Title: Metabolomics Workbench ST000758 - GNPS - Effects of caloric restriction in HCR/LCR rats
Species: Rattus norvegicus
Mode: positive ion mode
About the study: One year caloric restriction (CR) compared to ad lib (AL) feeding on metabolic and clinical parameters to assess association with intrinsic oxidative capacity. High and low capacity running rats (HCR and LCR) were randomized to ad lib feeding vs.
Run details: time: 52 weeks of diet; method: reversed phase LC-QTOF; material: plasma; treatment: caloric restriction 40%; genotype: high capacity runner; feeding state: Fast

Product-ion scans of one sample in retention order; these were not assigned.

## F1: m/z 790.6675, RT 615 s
135.1157, 2;
147.1172, 2;
161.1334, 2;
175.1473, 2;
184.0737, 1;
203.1758, 1;
215.1786, 2;
233.2240, 1;
237.1124, 3;
243.2105, 1;
257.2286, 1;
287.2734, 1;
303.2328, 6;
367.3350, 6;
369.3512, 100;
489.3889, 2;
490.4000, 5;
671.5735, 27;
688.5983, 1;
755.7484, 1;
773.6292, 1;
773.7925, 2;
790.6686, 32

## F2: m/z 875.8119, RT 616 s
263.2351, 3;
264.2393, 3;
573.4818, 2;
574.4879, 8;
575.4973, 26;
576.5039, 66;
577.5084, 100;
578.5114, 80;
579.5223, 10;
580.5261, 8;
599.5000, 6;
600.5043, 33;
601.5083, 67;
602.5117, 60;
603.5225, 7;
604.5249, 7;
840.7381, 6;
857.7421, 3;
858.7483, 67;
872.9650, 4

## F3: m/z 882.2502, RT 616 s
340.3048, 9;
525.4639, 18;
543.4714, 6;
575.4977, 14;
576.5065, 23;
577.5073, 39;
577.8063, 79;
578.5018, 21;
578.5318, 20;
578.8090, 100;
579.5432, 6;
579.8239, 66;
580.8295, 62;
581.8227, 15;
599.4935, 35;
600.4987, 23;
601.4974, 16;
601.5252, 27;
602.5015, 16;
602.5234, 20;
608.8616, 17;
609.8669, 62;
610.8699, 63;
611.8729, 10;
612.8712, 6;
612.8989, 26;
864.8510, 8;
879.4534, 20

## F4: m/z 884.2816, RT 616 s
264.2700, 1;
313.2712, 1;
551.5016, 8;
561.4758, 1;
561.5099, 1;
563.5014, 16;
565.5115, 5;
575.5009, 4;
577.5068, 2;
578.8128, 2;
579.8198, 23;
580.8234, 20;
581.8324, 10;
585.4808, 4;
587.4926, 2;
587.5123, 1;
589.5159, 1;
597.4903, 3;
599.4927, 1;
610.8613, 1;
611.5039, 13;
611.8815, 12;
612.8821, 9;
613.8889, 5;
625.5139, 4;
866.8277, 7;
867.7424, 8;
884.2785, 100

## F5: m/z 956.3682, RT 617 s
60.0833, 2;
88.1143, 5;
100.1125, 4;
102.1291, 100;
291.2289, 7;
347.2595, 2;
369.3532, 6;
577.5054, 2;
600.5077, 4;
631.5273, 10;
652.6107, 2;
655.4919, 3;
939.7599, 65;
953.8348, 3;
956.3600, 22

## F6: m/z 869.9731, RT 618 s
88.1178, 15;
184.0778, 11;
535.4737, 44;
537.4833, 78;
549.4961, 62;
561.4879, 100;
561.5309, 17;
563.4807, 23;
575.4905, 66;
575.5134, 43;
589.5023, 6;
589.5382, 12;
597.4807, 23;
613.4883, 18;
782.5587, 77;
811.5757, 14

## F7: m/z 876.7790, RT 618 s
59.0630, 1;
575.4982, 3;
576.5014, 6;
577.5045, 12;
578.5110, 13;
579.5189, 9;
580.5259, 3;
581.5196, 1;
581.5416, 1;
600.5007, 2;
601.5060, 5;
602.5120, 9;
603.5180, 8;
604.5289, 1;
605.5277, 1;
841.7505, 1;
859.7549, 12;
876.7805, 100

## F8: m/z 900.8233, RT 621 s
551.4926, 4;
552.5031, 6;
553.5070, 5;
575.4975, 12;
576.5022, 27;
577.5074, 36;
578.5206, 25;
579.5222, 24;
595.8462, 4;
596.8526, 16;
597.8586, 8;
598.4860, 6;
599.4955, 20;
600.5028, 50;
601.5084, 78;
602.5189, 68;
603.5227, 86;
604.5353, 16;
605.5356, 17;
612.8829, 9;
613.8844, 4;
625.5129, 8;
626.5172, 34;
627.5194, 53;
629.5391, 3;
865.7495, 13;
883.7598, 100;
897.8909, 6

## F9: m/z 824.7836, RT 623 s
240.2374, 1;
523.4694, 10;
524.4719, 30;
525.4750, 33;
549.4837, 24;
550.4868, 82;
551.4912, 100;
552.5051, 27;
553.5059, 27;
577.5171, 7;
578.5190, 27;
579.5220, 40;
807.7271, 2

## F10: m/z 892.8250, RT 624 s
59.0634, 1;
88.1139, 17;
323.0995, 1;
575.3752, 1;
576.4966, 1;
577.5228, 3;
589.5127, 1;
605.5428, 1;
633.5875, 1;
635.5822, 1;
827.6572, 3;
845.6621, 3;
857.7015, 4;
874.8289, 1;
875.7159, 2;
889.9427, 1;
892.8209, 100

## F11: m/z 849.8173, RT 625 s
239.2371, 2;
263.2371, 3;
264.2403, 2;
313.2730, 2;
314.2764, 1;
547.4700, 1;
548.4718, 2;
549.4850, 23;
550.4885, 40;
551.5009, 38;
552.5034, 62;
574.6589, 1;
575.5002, 69;
576.5032, 100;
577.5156, 17;
578.5192, 34;
603.5305, 4;
604.5351, 10;
814.7295, 1;
832.7415, 6;
847.0286, 3

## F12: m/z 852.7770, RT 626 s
239.2322, 1;
240.2418, 1;
264.2349, 1;
314.2793, 1;
549.4902, 2;
550.4863, 5;
551.4965, 7;
552.5004, 12;
553.5056, 9;
554.5074, 8;
555.5142, 5;
575.5014, 5;
576.5027, 12;
577.5082, 16;
577.6052, 1;
578.5125, 22;
579.5156, 15;
580.5287, 3;
581.5311, 3;
604.5411, 1;
694.5803, 1;
817.6573, 1;
819.6500, 1;
835.6412, 1;
835.7528, 1;
835.7919, 1;
849.7398, 1;
852.7785, 100

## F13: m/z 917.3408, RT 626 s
610.8994, 5;
611.8777, 26;
612.8815, 100;
613.8877, 79;
614.8946, 17;
615.8945, 2;
914.3939, 5;
917.3389, 85

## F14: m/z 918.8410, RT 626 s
88.1141, 2;
611.8997, 2;
612.8834, 13;
613.8885, 100;
614.8942, 34;
615.8966, 3;
918.8451, 5

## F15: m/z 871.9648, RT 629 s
537.4865, 95;
551.5002, 100;
576.5261, 47;
599.4947, 36;
615.5179, 65;
843.7259, 10;
853.7027, 19;
854.7545, 38

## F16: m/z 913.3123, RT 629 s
607.8499, 4;
608.8579, 35;
609.8650, 41;
610.8708, 35;
611.8771, 24;
612.8838, 14;
613.8902, 7;
614.6145, 1;
614.8906, 1;
894.8582, 3;
895.8729, 1;
910.3888, 1;
913.3156, 100

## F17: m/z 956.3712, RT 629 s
59.0635, 5;
578.5289, 1;
601.4965, 1;
602.5053, 1;
633.6559, 1;
920.8617, 4;
937.8806, 1;
938.8698, 2;
939.7484, 1;
939.7778, 1;
956.3578, 100

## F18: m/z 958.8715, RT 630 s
59.0633, 1;
88.1136, 2;
102.1291, 27;
941.7692, 1;
958.8686, 100

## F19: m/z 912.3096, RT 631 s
591.5316, 1;
606.8464, 2;
607.8513, 22;
608.8582, 25;
609.8647, 23;
610.8708, 17;
611.8747, 11;
612.8848, 7;
613.5199, 1;
613.8886, 2;
614.8922, 1;
894.8599, 1;
895.7728, 1;
905.7531, 1;
912.3112, 100

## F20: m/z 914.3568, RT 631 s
608.8564, 9;
609.8632, 90;
610.8703, 100;
611.8765, 75;
612.8823, 46;
613.8860, 19;
614.8939, 2;
895.8674, 2;
911.3824, 2

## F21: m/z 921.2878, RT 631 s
609.8623, 1;
610.8710, 1;
611.8719, 1;
612.8892, 1;
613.8896, 4;
614.8928, 17;
615.8964, 29;
616.8997, 28;
617.9014, 1;
632.8477, 1;
921.2974, 100

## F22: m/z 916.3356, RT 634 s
589.5145, 1;
601.5093, 1;
602.5219, 2;
603.5250, 1;
610.8709, 3;
611.8765, 40;
612.8830, 35;
613.8851, 16;
614.8920, 2;
615.5304, 1;
616.5359, 2;
617.5419, 2;
618.5499, 3;
619.5521, 1;
630.5547, 1;
898.7897, 1;
916.3362, 100

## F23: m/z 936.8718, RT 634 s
102.1291, 4;
264.2687, 11;
282.2799, 2;
602.6216, 1;
614.6202, 7;
632.6320, 100;
936.8700, 43

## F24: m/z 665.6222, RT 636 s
121.1012, 1;
135.1171, 2;
147.1170, 3;
149.1357, 1;
161.1340, 3;
162.1363, 1;
175.1479, 2;
189.1640, 1;
203.1788, 1;
205.1948, 1;
215.1741, 1;
233.2264, 2;
243.2092, 2;
245.2279, 1;
247.2422, 1;
257.2249, 2;
259.2404, 1;
260.2448, 1;
261.2540, 1;
285.2589, 1;
288.2804, 1;
367.3404, 1;
368.3396, 3;
369.3513, 71;
370.3540, 100;
648.5383, 1;
648.5760, 2

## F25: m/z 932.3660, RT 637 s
74.0969, 4;
536.3648, 1;
577.5084, 2;
596.8301, 1;
604.5308, 5;
610.8724, 1;
611.8704, 4;
611.8900, 2;
611.9031, 3;
612.8751, 11;
613.9014, 7;
626.9017, 4;
627.9069, 31;
628.5381, 1;
628.9027, 12;
628.9344, 2;
629.9149, 6;
629.9337, 2;
632.5570, 3;
657.5712, 1;
914.8768, 2;
915.6560, 2;
929.7088, 1;
932.3599, 100

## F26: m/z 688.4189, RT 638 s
147.1146, 4;
189.1663, 3;
257.2220, 3;
369.3513, 100;
432.0856, 1;
671.4958, 9;
688.4193, 18

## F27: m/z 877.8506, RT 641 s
239.2373, 1;
263.2379, 1;
265.2529, 3;
266.2563, 1;
313.2739, 1;
339.2893, 1;
575.5010, 17;
576.5048, 31;
577.5157, 70;
578.5186, 100;
579.5326, 16;
580.5350, 28;
602.5977, 1;
603.5316, 51;
604.5350, 88;
605.5468, 1;
606.5508, 3;
842.7645, 1;
860.7728, 9;
874.9810, 4

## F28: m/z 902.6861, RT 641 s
263.2371, 3;
265.2529, 3;
339.2890, 2;
341.3048, 1;
575.5009, 26;
577.5162, 15;
579.5320, 1;
601.5161, 62;
603.5303, 100;
605.5460, 65;
629.5472, 36;
631.5621, 3;
867.7721, 3;
885.7851, 21;
899.9044, 5

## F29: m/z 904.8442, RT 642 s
263.2381, 2;
265.2515, 2;
575.5003, 8;
576.5046, 11;
577.5093, 12;
578.5215, 6;
579.5229, 6;
601.5158, 11;
602.5205, 37;
603.5271, 64;
604.5363, 82;
605.5403, 100;
606.5520, 40;
607.5555, 46;
629.5457, 4;
630.5512, 14;
631.5553, 21;
633.5715, 1;
869.7828, 3;
887.7893, 21;
901.9153, 4

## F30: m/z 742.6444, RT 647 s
109.1057, 1;
147.1168, 1;
161.1329, 2;
179.1778, 1;
203.1794, 3;
219.2103, 1;
229.1925, 2;
243.2071, 3;
257.2187, 1;
369.3495, 8;
370.3517, 1;
397.3817, 100;
469.3576, 1;
645.5190, 3;
659.9182, 2;
660.9360, 2;
669.3364, 1;
707.5062, 3;
707.5679, 2;
725.5310, 2;
725.6375, 1;
742.6491, 32

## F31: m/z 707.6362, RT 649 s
59.0642, 19;
149.1355, 1;
191.1743, 3;
203.1812, 2;
259.2446, 3;
305.2515, 3;
306.2507, 6;
311.2464, 2;
311.2651, 6;
369.3516, 22;
369.3751, 3;
370.3502, 9;
383.3701, 5;
384.3710, 19;
385.3728, 18;
386.3771, 7;
386.3887, 2;
609.5671, 1;
610.5048, 3;
648.5514, 4;
672.5718, 4;
672.5924, 2;
689.6033, 2;
690.5914, 2;
690.6133, 4;
690.6971, 3;
690.7200, 13;
707.6402, 100

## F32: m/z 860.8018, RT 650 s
537.5243, 1;
559.5066, 10;
561.5191, 36;
563.5363, 68;
565.5522, 12;
573.4900, 1;
575.5023, 5;
587.5367, 20;
589.5515, 2;
601.5143, 12;
603.5334, 4;
759.5663, 1;
800.5861, 2;
825.7554, 1;
825.8508, 1;
843.7745, 20;
858.0688, 1;
860.7930, 100

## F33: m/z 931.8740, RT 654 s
263.2362, 3;
575.5016, 10;
576.5060, 17;
601.5156, 17;
602.5204, 30;
603.5333, 41;
604.5364, 74;
605.5513, 4;
606.5504, 7;
629.5493, 24;
630.5521, 48;
631.5635, 50;
632.5676, 100;
633.5788, 38;
634.5826, 76;
657.5817, 8;
658.5808, 24;
660.5954, 3;
914.8197, 27;
928.8485, 4

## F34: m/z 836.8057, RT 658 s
369.3570, 1;
509.4945, 2;
535.5071, 8;
537.5228, 81;
549.4760, 1;
549.4888, 1;
551.4993, 4;
563.5347, 100;
565.5566, 7;
577.5184, 20;
579.5233, 1;
579.5469, 1;
776.5965, 1;
819.7781, 19;
819.8267, 1;
836.8016, 76

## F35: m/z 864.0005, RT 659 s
226.2651, 1;
369.3572, 1;
535.5084, 1;
536.5099, 2;
561.5235, 17;
562.5244, 32;
562.7205, 1;
563.5376, 50;
564.5389, 100;
564.7344, 2;
565.0497, 1;
565.5513, 41;
566.5564, 77;
575.5159, 2;
576.5045, 5;
577.5148, 3;
578.5240, 7;
589.5535, 14;
590.5535, 38;
592.5898, 1;
603.5331, 8;
604.5368, 21;
605.5541, 1;
606.5399, 3;
762.5947, 2;
846.7961, 27;
846.8693, 1

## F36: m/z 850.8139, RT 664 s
523.5007, 2;
547.3448, 2;
549.5215, 9;
549.7680, 2;
551.5365, 100;
563.5374, 21;
565.5531, 4;
577.5491, 91;
579.5549, 3;
579.5791, 2;
591.5281, 5;
591.5674, 9;
605.5818, 2;
763.5941, 3;
799.6219, 1;
799.6494, 2;
815.6443, 5;
815.6868, 1;
815.8413, 2;
815.8918, 1;
817.6411, 4;
833.5549, 1;
833.6806, 3;
833.7919, 22;
850.8140, 97

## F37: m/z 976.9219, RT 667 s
88.1134, 12;
369.3496, 1;
370.3607, 1;
573.5560, 1;
575.5097, 2;
577.5120, 2;
603.5209, 2;
603.5494, 1;
605.5490, 2;
607.4225, 2;
631.5404, 1;
631.5653, 2;
633.5775, 2;
635.5939, 5;
659.5701, 1;
659.5900, 3;
687.6296, 1;
691.6547, 1;
717.6761, 1;
941.8359, 1;
942.0126, 1;
958.7176, 1;
958.7382, 1;
976.9183, 100

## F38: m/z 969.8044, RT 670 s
135.1184, 1;
147.1170, 1;
161.1329, 1;
175.1474, 1;
215.0922, 1;
233.2245, 1;
243.2122, 1;
287.2686, 1;
313.2926, 1;
369.3508, 80;
370.3544, 60;
575.4926, 2;
583.4326, 12;
584.4395, 20;
601.5170, 5;
659.5858, 3;
661.6101, 4;
685.6029, 2;
951.7939, 1;
951.9530, 3;
951.9805, 2;
952.7832, 67;
969.8078, 100

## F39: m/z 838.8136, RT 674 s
523.4669, 2;
537.5193, 25;
551.5036, 9;
565.5526, 100;
579.5330, 9;
593.5837, 6;
737.5851, 2;
761.5004, 3;
761.5308, 1;
773.5290, 5;
778.6031, 1;
778.6253, 2;
791.5536, 4;
821.5920, 2;
821.7941, 12;
838.8143, 47

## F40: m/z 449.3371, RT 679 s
59.0635, 100;
88.1111, 6;
369.3004, 8;
449.3312, 64

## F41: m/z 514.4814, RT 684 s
88.1133, 100;
100.1129, 5;
514.4786, 87

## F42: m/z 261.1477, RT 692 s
71.9604, 2;
82.9992, 3;
89.1175, 2;
98.9762, 100;
99.9784, 20;
100.0027, 5;
101.9541, 3;
129.1368, 6;
140.0010, 33;
140.9676, 6;
141.0027, 12;
158.0129, 6;
158.9971, 17;
159.0359, 28;
159.9892, 13;
160.0032, 26;
160.0361, 11;
177.0078, 7;
178.0363, 3;
200.9648, 4;
201.0269, 11;
201.0526, 8;
201.0692, 11;
201.1029, 4;
219.0405, 4;
219.0562, 6;
220.0935, 15;
244.1885, 2

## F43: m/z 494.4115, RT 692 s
60.0828, 2;
88.1133, 5;
102.1280, 100;
103.1320, 47;
104.0720, 2;
104.1379, 7;
184.0751, 2;
327.2220, 3;
357.1854, 2;
365.1770, 4;
434.1956, 4;
494.4076, 72

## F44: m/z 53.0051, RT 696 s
53.0062, 100;
53.0208, 13;
53.0447, 2

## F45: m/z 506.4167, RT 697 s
88.1127, 23;
102.1239, 2;
116.1434, 100;
506.4106, 25

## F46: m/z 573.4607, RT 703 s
59.0637, 17;
88.1104, 2;
182.1964, 6;
183.1955, 1;
252.9746, 1;
268.0416, 2;
355.3546, 3;
393.3017, 2;
408.9050, 7;
413.2672, 7;
415.2795, 7;
453.1798, 6;
529.2568, 1;
537.3168, 1;
538.2905, 2;
538.4874, 11;
556.3425, 4;
556.4806, 2;
573.4663, 100

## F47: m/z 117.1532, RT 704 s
54.9862, 4;
56.9675, 5;
56.9740, 3;
57.0587, 4;
58.0691, 4;
58.0747, 8;
60.0866, 3;
71.9542, 8;
73.0894, 5;
74.0988, 75;
75.1019, 100;
88.9380, 4;
98.9778, 45

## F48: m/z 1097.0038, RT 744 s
601.5162, 10;
629.5392, 1;
685.6109, 2;
713.6430, 1;
769.7056, 1;
797.7333, 12;
799.7488, 13;
825.7645, 1;
1079.9880, 4;
1097.0105, 100

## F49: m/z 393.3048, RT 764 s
57.0727, 3;
71.0878, 4;
72.0907, 2;
113.1324, 4;
114.1362, 2;
121.0285, 2;
122.0329, 1;
149.0236, 100;
150.0268, 95;
151.0284, 58;
167.0340, 12;
168.0371, 13;
169.0393, 9;
261.1454, 1;
262.1515, 1;
263.1564, 3;
272.9385, 2;
279.1590, 1;
280.1625, 7;
281.1652, 13;
311.1239, 1;
315.9205, 1;
332.9508, 2;
333.0213, 2

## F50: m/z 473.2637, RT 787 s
59.0630, 16;
88.1151, 2;
102.1281, 1;
301.1390, 3;
413.2659, 90;
414.2670, 2;
415.2711, 6;
473.2636, 100

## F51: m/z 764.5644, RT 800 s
88.1122, 1;
102.1290, 11;
184.0757, 1;
579.5312, 17;
617.1728, 5;
764.5723, 100
